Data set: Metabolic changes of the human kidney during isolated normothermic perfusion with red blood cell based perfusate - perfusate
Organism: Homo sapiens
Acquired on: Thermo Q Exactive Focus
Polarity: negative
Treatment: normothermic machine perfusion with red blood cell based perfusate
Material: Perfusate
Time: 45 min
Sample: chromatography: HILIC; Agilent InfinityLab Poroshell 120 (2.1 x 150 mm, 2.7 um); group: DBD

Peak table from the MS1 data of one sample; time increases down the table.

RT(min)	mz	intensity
11.92	159.893	1.6e5
11.92	193.911	1.5e5
11.92	172.901	1.3e5
11.92	94.990	1.1e5
11.92	160.892	9.5e4
11.92	111.000	6.6e4
11.92	354.927	5.3e4
11.93	186.928	1.4e5
11.93	799.339	1.3e5
11.93	129.092	1.1e5
11.93	103.040	1.2e5
11.93	907.852	6.7e4
11.93	294.998	4.5e4
11.94	76.979	1.5e5
11.94	813.963	7.8e4
11.94	164.895	7.4e4
11.94	90.028	5.8e4
11.94	820.370	4.6e4
11.94	348.104	1.0e5
11.94	300.835	7.3e4
11.94	128.951	5.8e4
11.94	74.033	4.1e4
11.95	256.871	1.3e5
11.95	196.895	1.3e5
11.95	177.964	1.1e5
11.95	217.002	9.1e4
11.95	902.748	6.5e4
11.95	79.966	4.3e4
11.95	727.792	5.5e4
11.96	76.979	1.5e5
11.96	194.409	1.1e5
11.96	348.816	1.0e5
11.96	579.796	6.2e4
11.96	348.865	5.1e4
11.97	96.960	5.8e4
11.97	394.872	6.6e4
11.97	601.983	5.4e4
11.98	393.856	9.5e4
11.98	118.999	7.4e4
11.98	288.082	4.8e4
11.98	156.894	1.7e5
11.98	306.375	1.5e5
11.98	171.139	1.1e5
11.98	160.893	7.7e4
11.98	625.854	6.6e4
11.98	446.027	6.2e4
11.99	98.967	3.7e4
12.00	174.890	1.4e5
12.00	182.093	7.6e4
12.00	252.944	7.4e4
12.00	174.012	7.2e4
12.00	128.951	5.3e4
12.00	465.041	5.3e4
12.00	307.876	1.8e5
12.00	138.020	6.6e4
12.00	378.912	5.6e4
12.02	897.782	9.9e4
12.02	160.892	6.0e4
12.02	87.045	6.0e4
12.03	174.907	1.7e5
12.03	612.757	5.4e4
12.03	350.740	1.1e5
12.03	203.914	9.4e4
12.03	721.823	9.3e4
12.03	160.893	6.6e4
12.03	703.850	5.5e4
12.04	76.979	8.0e4
12.04	119.070	4.5e4
12.04	217.002	9.5e4
12.04	157.087	8.9e4
12.04	165.040	7.2e4
12.04	290.107	4.1e4
12.04	568.839	4.0e4
12.05	306.875	1.6e5
12.05	165.951	1.2e5
12.05	171.139	9.9e4
12.05	633.843	7.4e4
12.05	313.355	6.4e4
12.05	985.763	5.8e4
12.05	311.352	4.9e4
12.05	809.803	9.9e4
12.05	115.003	7.1e4
12.05	236.971	5.6e4
12.05	394.857	5.0e4
12.05	149.009	4.7e4
12.05	85.999	3.4e4
12.06	194.409	1.5e5
12.06	160.893	5.2e4
12.06	428.101	4.4e4
12.06	139.080	3.6e4
12.07	149.071	6.3e4
12.07	79.966	3.3e4
12.07	174.012	7.0e4
12.08	446.027	5.4e4
12.08	182.094	8.1e4
12.08	93.981	6.1e4
12.08	926.327	4.4e4
12.08	117.056	3.5e4
12.09	414.979	1.1e5
12.09	76.979	1.1e5
